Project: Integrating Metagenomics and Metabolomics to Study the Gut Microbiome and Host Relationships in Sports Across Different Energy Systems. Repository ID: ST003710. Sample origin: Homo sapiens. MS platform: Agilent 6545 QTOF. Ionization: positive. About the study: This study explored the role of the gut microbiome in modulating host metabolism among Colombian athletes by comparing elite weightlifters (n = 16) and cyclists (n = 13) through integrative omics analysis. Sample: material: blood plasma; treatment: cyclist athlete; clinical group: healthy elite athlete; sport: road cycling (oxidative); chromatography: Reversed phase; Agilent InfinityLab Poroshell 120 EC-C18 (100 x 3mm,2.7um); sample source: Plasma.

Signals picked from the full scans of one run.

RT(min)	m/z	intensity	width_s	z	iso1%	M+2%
14.81	441.299	3.7e3	9	-	-	-
14.81	257.248	3.2e3	4	-	-	-
14.81	311.314	2.7e3	12	-	-	-
14.81	485.360	2.6e3	6	-	-	-
14.81	378.298	2.5e3	12	-	-	-
14.81	794.514	1.9e3	30	-	-	-
14.81	541.386	1.9e3	9	-	-	-
14.81	479.371	1.8e3	8	-	-	-
14.81	97.102	1.7e3	13	-	-	-
14.81	468.386	1.4e3	18	-	-	-
14.81	702.552	1.3e3	11	-	-	-
14.82	177.112	2.3e3	74	-	-	-
14.82	774.653	2.1e3	23	-	-	-
14.82	118.967	1.7e3	12	-	-	-
14.82	399.251	1.7e3	14	-	-	-
14.82	577.516	1.5e3	10	-	-	-
14.82	298.380	1.3e3	48	-	-	-
14.82	631.453	1.2e3	12	-	-	-
14.84	379.227	7.0e3	5	-	-	-
14.84	833.641	2.4e3	8	-	-	-
14.84	848.644	2.2e3	21	-	-	-
14.84	886.510	1.8e3	36	-	-	-
14.84	880.512	1.6e3	6	-	-	-
14.86	781.620	3.7e3	8	-	-	-
14.86	775.568	2.3e3	11	-	-	-
14.86	753.563	2.2e3	23	-	-	-
14.86	579.425	2.2e3	13	-	-	-
14.86	799.603	2.0e3	49	-	-	-
14.86	861.502	1.7e3	30	-	-	-
14.87	250.086	6.2e3	5	-	-	-
14.87	499.377	2.8e3	19	-	-	-
14.87	57.070	2.5e3	10	-	-	-
14.87	437.360	2.4e3	11	-	-	-
14.87	745.649	2.0e3	13	-	-	-
14.87	781.648	1.6e3	7	-	-	-
14.87	878.468	1.6e3	35	-	-	-
14.87	445.120	1.5e3	16	-	-	-
14.89	574.385	7.6e3	5	1	39	-
14.89	135.117	2.2e3	100	-	-	-
14.89	133.101	2.1e3	8	-	-	-
14.89	896.453	2.0e3	52	-	-	-
14.89	121.039	1.7e3	10	-	-	-
14.89	864.508	1.5e3	9	-	-	-
14.91	788.669	6.5e3	16	-	-	-
14.91	766.531	4.2e3	16	-	-	-
14.91	414.431	3.6e3	6	-	-	-
14.91	119.086	3.3e3	27	-	-	-
14.91	852.552	2.6e3	28	-	-	-
14.91	774.638	2.4e3	7	-	-	-
14.91	525.376	2.0e3	9	-	-	-
14.91	459.346	1.7e3	10	-	-	-
14.91	84.946	1.7e3	11	-	-	-
14.91	184.099	1.6e3	39	-	-	-
14.91	494.394	1.5e3	9	-	-	-
14.91	854.462	1.4e3	8	-	-	-
14.92	536.468	7.1e3	4	-	-	-
14.92	826.564	1.9e3	32	-	-	-
14.92	755.599	1.6e3	12	-	-	-
14.92	865.526	1.3e3	6	-	-	-
14.94	467.374	5.1e3	8	1	35	-
14.94	774.565	4.8e3	15	-	-	-
14.94	354.337	2.8e3	8	-	-	-
14.94	823.541	2.4e3	8	-	-	-
14.94	163.075	1.3e3	16	-	-	-
14.96	798.617	4.3e3	19	-	-	-
14.96	822.596	2.5e3	8	-	-	-
14.96	923.067	1.6e3	8	-	-	-
14.96	880.522	1.5e3	6	-	-	-
14.97	596.510	3.9e3	14	-	-	-
14.97	730.538	2.7e3	53	-	-	-
14.97	473.362	2.5e3	28	-	-	-
14.97	125.000	2.1e3	5	-	-	-
14.97	922.463	1.6e3	6	-	-	-
14.99	807.631	4.6e3	9	-	-	-
14.99	748.612	2.5e3	15	-	-	-
14.99	560.403	2.3e3	16	-	-	-
14.99	824.613	2.2e3	44	-	-	-
14.99	802.534	1.7e3	6	-	-	-
14.99	802.677	1.4e3	8	-	-	-
15.01	725.553	2.7e3	56	-	-	-
15.01	933.509	2.2e3	28	1	61	-
15.01	445.368	2.0e3	44	-	-	-
15.01	872.554	1.3e3	6	-	-	-
15.02	270.280	3.5e3	8	-	-	-
15.02	62.929	2.4e3	35	-	-	-
15.02	764.597	2.3e3	23	-	-	-
15.02	673.531	1.9e3	7	-	-	-
15.02	771.511	1.8e3	8	-	-	-
15.02	948.478	1.4e3	11	-	-	-
15.04	645.498	3.5e3	5	-	-	-
15.04	672.527	2.4e3	9	-	-	-
15.04	171.138	2.3e3	6	-	-	-
15.04	631.454	1.7e3	5	-	-	-
15.04	727.573	1.7e3	6	-	-	-
15.06	531.366	8.1e3	6	1	36	-
15.06	408.333	7.6e3	5	-	-	-
15.06	577.483	6.1e3	28	-	-	-
15.06	578.487	3.9e3	29	-	-	-
15.06	591.460	2.5e3	36	-	-	-
15.06	547.402	2.2e3	67	-	-	-
